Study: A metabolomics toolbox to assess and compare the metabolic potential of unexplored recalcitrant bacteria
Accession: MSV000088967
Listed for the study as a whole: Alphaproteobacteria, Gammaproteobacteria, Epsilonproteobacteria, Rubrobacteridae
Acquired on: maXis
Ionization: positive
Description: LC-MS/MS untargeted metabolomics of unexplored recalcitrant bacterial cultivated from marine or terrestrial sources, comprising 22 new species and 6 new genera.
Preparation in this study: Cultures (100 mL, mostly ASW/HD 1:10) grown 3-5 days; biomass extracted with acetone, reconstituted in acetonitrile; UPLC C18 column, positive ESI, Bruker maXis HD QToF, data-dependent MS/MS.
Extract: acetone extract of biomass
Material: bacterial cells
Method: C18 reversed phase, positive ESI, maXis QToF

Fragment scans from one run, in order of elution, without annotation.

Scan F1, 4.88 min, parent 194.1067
87.0285 3 / 96.0330 4 / 96.9962 11 / 105.0386 3 / 115.0067 15 / 116.0488 5 / 118.0544 11 / 125.0543 4 / 127.0597 28 / 136.0646 100 / 145.0701 58 / 154.0753 5 / 155.0379 7 / 173.0488 7

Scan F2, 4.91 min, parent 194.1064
56.9647 4 / 59.0492 4 / 96.9960 11 / 105.0385 4 / 115.0067 12 / 116.0492 8 / 118.0541 11 / 125.0541 7 / 127.0592 31 / 136.0646 100 / 145.0699 66 / 154.0751 7 / 155.0378 9 / 173.0484 9

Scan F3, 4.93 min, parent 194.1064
59.0492 5 / 87.0280 4 / 96.0331 4 / 96.9959 13 / 115.0068 12 / 116.0486 6 / 118.0538 14 / 125.0539 5 / 127.0591 35 / 136.0643 100 / 145.0697 65 / 154.0753 8 / 155.0379 11 / 173.0486 8

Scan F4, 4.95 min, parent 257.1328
99.0385 14 / 117.0490 12 / 135.0593 2 / 139.0728 100 / 140.0765 10 / 141.0491 19 / 158.9727 2 / 159.0599 12 / 177.0701 10 / 199.0910 14 / 200.0940 2 / 217.1019 20

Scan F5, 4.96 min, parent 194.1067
59.0491 5 / 96.0333 4 / 96.9963 12 / 105.0390 3 / 115.0070 10 / 116.0493 6 / 118.0543 14 / 125.0543 5 / 127.0594 38 / 136.0648 100 / 145.0700 60 / 154.0753 7 / 155.0382 11 / 173.0489 8

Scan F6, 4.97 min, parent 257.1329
99.0386 19 / 117.0495 10 / 135.0605 4 / 139.0732 100 / 140.0766 7 / 141.0492 23 / 159.0600 13 / 177.0707 12 / 199.0912 19 / 200.0944 3 / 217.1021 21 / 218.1053 4

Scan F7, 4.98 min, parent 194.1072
59.0492 4 / 96.0336 3 / 96.9964 11 / 107.0440 3 / 115.0070 11 / 116.0491 6 / 118.0544 15 / 125.0544 4 / 127.0596 37 / 136.0649 100 / 145.0702 58 / 154.0753 9 / 155.0383 8 / 173.0488 8

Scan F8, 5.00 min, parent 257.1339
99.0388 17 / 117.0491 13 / 135.0599 3 / 139.0733 100 / 140.0766 8 / 141.0493 27 / 159.0593 13 / 161.0393 3 / 177.0701 14 / 199.0011 3 / 199.0917 20 / 200.0947 4 / 217.1020 27 / 218.1061 4

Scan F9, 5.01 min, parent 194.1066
56.9646 3 / 59.0490 4 / 96.0331 4 / 96.9961 10 / 115.0067 11 / 116.0490 6 / 118.0539 16 / 125.0540 4 / 127.0592 38 / 136.0645 100 / 145.0700 65 / 154.0752 7 / 155.0381 10 / 173.0487 8

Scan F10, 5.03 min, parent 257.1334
99.0387 17 / 117.0492 14 / 119.0284 2 / 135.0598 2 / 139.0732 100 / 140.0767 11 / 141.0491 19 / 158.9733 2 / 159.0601 14 / 177.0705 9 / 199.0017 3 / 199.0913 17 / 217.1019 21 / 218.1045 3

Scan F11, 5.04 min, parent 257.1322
99.0387 13 / 117.0496 11 / 135.0598 4 / 139.0731 100 / 140.0759 10 / 141.0492 21 / 159.0596 15 / 177.0702 10 / 199.0911 20 / 217.1013 24 / 218.1050 2

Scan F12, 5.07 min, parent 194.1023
56.9649 3 / 59.0489 4 / 96.0336 4 / 96.9963 13 / 115.0067 13 / 116.0494 7 / 118.0539 11 / 125.0543 6 / 127.0595 30 / 136.0647 100 / 145.0700 63 / 154.0755 7 / 155.0382 9 / 173.0485 8

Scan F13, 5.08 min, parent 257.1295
99.0389 12 / 117.0491 10 / 139.0735 100 / 140.0771 9 / 141.0495 18 / 158.9736 4 / 159.0605 11 / 177.0706 10 / 199.0917 19 / 217.1022 15

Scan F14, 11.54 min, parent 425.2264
425.2249 100

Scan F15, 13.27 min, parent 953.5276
953.5269 100

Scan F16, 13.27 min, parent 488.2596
215.1272 12 / 488.2583 100

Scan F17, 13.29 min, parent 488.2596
215.1273 22 / 488.2584 100

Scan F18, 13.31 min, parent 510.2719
121.0746 3 / 199.1317 3 / 215.1276 16 / 510.2713 100

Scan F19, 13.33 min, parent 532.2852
121.0755 3 / 215.1284 9 / 216.1322 3 / 532.2849 100

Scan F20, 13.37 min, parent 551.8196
121.0749 22 / 215.1272 100

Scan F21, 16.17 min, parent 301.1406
245.0782 14 / 301.1409 100

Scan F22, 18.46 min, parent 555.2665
124.9376 8 / 198.9744 100 / 199.9785 5 / 216.9842 6 / 463.2181 7 / 555.2661 94

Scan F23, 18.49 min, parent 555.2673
124.9375 9 / 198.9745 92 / 216.9858 5 / 463.2194 5 / 555.2671 100

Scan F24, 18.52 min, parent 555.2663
124.9374 11 / 198.9745 100 / 199.9786 5 / 216.9842 7 / 463.2183 4 / 555.2665 92

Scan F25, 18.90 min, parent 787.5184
90.9767 2 / 226.9523 4 / 787.5186 100

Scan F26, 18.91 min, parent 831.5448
831.5449 100

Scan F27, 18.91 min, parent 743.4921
603.5322 1 / 743.4920 100

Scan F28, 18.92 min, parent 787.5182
90.9768 1 / 226.9520 1 / 507.2786 1 / 787.5189 100

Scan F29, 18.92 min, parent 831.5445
551.3049 1 / 831.5444 100

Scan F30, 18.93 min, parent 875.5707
595.3301 1 / 667.3492 1 / 875.5698 100

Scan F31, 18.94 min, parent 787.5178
226.9525 1 / 507.2784 1 / 787.5172 100

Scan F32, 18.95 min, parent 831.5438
831.5438 100

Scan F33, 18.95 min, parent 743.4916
603.5351 1 / 743.4917 100

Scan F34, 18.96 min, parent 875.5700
595.3301 1 / 667.3479 1 / 875.5698 100

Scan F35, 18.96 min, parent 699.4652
226.9520 2 / 699.4652 100

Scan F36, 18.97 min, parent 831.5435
551.3047 1 / 831.5448 100

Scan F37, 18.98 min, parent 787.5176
226.9525 1 / 787.5182 100

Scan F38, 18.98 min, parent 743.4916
265.9619 1 / 603.5359 2 / 743.4920 100

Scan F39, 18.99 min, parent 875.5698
875.5706 100

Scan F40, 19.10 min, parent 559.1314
226.9510 4 / 559.1317 100

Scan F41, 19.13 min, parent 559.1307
216.9230 4 / 559.1313 100

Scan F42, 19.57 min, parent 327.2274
326.3783 13 / 327.2279 100 / 327.3819 4

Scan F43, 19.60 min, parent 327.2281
326.3777 12 / 327.2270 100 / 327.3814 3

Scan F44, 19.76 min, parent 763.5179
763.5175 100

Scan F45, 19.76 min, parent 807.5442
551.3034 1 / 807.5428 100

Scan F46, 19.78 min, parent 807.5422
551.3022 1 / 807.5429 100

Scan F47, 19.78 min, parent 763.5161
507.2792 1 / 763.5172 100

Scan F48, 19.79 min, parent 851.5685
595.3284 1 / 851.5700 100

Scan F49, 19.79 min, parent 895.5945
639.3570 1 / 763.5176 1 / 895.5961 100

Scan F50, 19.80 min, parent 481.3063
89.0596 1 / 133.0862 1 / 283.2638 4 / 284.2674 1 / 481.3061 100

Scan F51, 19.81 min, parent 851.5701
595.3304 1 / 851.5692 100

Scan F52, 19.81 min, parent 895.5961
639.3540 1 / 895.5956 100

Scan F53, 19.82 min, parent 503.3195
89.0592 1 / 133.0859 1 / 283.2635 4 / 284.2675 1 / 501.3744 1 / 503.3183 100

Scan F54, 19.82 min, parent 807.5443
551.3046 1 / 807.5436 100

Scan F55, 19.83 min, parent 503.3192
283.2634 4 / 284.2679 1 / 501.3762 1 / 503.3187 100

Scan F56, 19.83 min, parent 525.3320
283.2632 4 / 284.2665 1 / 525.3314 100

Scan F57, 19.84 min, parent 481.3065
89.0600 1 / 283.2639 4 / 284.2663 1 / 481.3060 100

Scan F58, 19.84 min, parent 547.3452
283.2629 4 / 284.2652 1 / 547.3449 100

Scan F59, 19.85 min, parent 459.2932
283.2621 2 / 309.2801 4 / 457.3516 5 / 459.2926 100

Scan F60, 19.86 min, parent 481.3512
283.2642 1 / 481.3507 100

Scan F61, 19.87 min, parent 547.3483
283.2634 5 / 309.2792 2 / 547.3443 100

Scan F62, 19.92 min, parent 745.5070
463.2520 1 / 535.2727 1 / 745.5072 100

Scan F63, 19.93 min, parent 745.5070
745.5061 100 / 745.8810 1

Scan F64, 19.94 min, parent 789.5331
507.2776 1 / 579.2988 1 / 789.5333 100

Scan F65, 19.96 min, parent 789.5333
507.2784 1 / 579.2998 1 / 789.5345 100

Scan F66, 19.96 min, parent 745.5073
463.2514 1 / 745.5078 100

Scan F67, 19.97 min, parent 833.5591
551.3033 1 / 623.3239 1 / 833.5599 100

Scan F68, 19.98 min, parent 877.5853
595.3295 1 / 667.3499 1 / 877.5847 100

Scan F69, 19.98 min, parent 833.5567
551.3030 1 / 623.3251 1 / 833.5594 100

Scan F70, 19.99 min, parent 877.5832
595.3303 1 / 667.3503 1 / 877.5851 100

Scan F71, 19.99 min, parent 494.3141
89.0598 1 / 133.0858 1 / 309.2789 5 / 310.2828 1 / 494.3138 100

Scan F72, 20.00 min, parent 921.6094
639.3564 1 / 711.3755 1 / 921.6112 100

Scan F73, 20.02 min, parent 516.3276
89.0598 1 / 133.0861 1 / 309.2794 5 / 310.2827 1 / 516.3271 100

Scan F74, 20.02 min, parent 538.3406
133.0862 1 / 309.2790 4 / 310.2820 1 / 472.3009 1 / 538.3400 100

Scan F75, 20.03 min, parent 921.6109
639.3541 1 / 711.3771 1 / 921.6106 100

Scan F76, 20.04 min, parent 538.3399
89.0598 1 / 133.0860 1 / 309.2797 5 / 310.2829 2 / 538.3397 100

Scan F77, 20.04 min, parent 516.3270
89.0593 1 / 133.0863 1 / 309.2791 4 / 310.2826 1 / 516.3267 100

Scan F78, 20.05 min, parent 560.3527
89.0597 1 / 133.0857 1 / 309.2792 4 / 310.2819 1 / 494.3138 1 / 560.3525 100

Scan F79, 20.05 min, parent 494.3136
89.0597 1 / 133.0861 1 / 309.2781 4 / 310.2821 1 / 494.3131 100

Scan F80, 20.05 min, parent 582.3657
89.0596 1 / 309.2789 4 / 310.2826 1 / 516.3268 1 / 516.8295 1 / 582.3661 100

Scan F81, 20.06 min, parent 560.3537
89.0602 1 / 133.0859 1 / 309.2800 4 / 310.2831 1 / 494.3144 1 / 560.3531 100

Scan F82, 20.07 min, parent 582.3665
89.0607 1 / 133.0865 1 / 309.2790 4 / 310.2819 1 / 516.3284 1 / 516.8299 1 / 582.3660 100

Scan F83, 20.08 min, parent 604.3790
226.9517 1 / 265.9630 1 / 309.2784 4 / 538.3387 3 / 538.8388 1 / 604.3785 100

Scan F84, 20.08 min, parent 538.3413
89.0595 1 / 200.9530 1 / 226.9518 1 / 265.9628 1 / 309.2791 4 / 310.2815 1 / 538.3394 100

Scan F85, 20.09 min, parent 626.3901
226.9523 2 / 309.2779 3 / 560.3524 4 / 560.8548 2 / 626.3920 100

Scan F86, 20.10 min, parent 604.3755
90.9763 1 / 226.9519 2 / 265.9626 2 / 309.2790 3 / 538.3408 2 / 538.8416 2 / 604.3792 100

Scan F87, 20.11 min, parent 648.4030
309.2789 4 / 582.3644 5 / 648.4045 100

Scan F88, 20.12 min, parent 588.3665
215.1264 2 / 283.2646 3 / 588.3661 100

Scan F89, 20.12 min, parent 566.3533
90.9768 6 / 158.9644 2 / 226.9515 16 / 283.2644 3 / 294.9401 1 / 362.9250 2 / 566.3529 100

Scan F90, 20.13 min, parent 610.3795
215.1290 2 / 283.2640 5 / 577.3430 2 / 577.8458 2 / 610.3786 100

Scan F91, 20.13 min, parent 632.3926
90.9767 11 / 158.9634 5 / 226.9516 34 / 283.2630 4 / 294.9399 3 / 362.9273 7 / 599.3558 3 / 632.3920 100
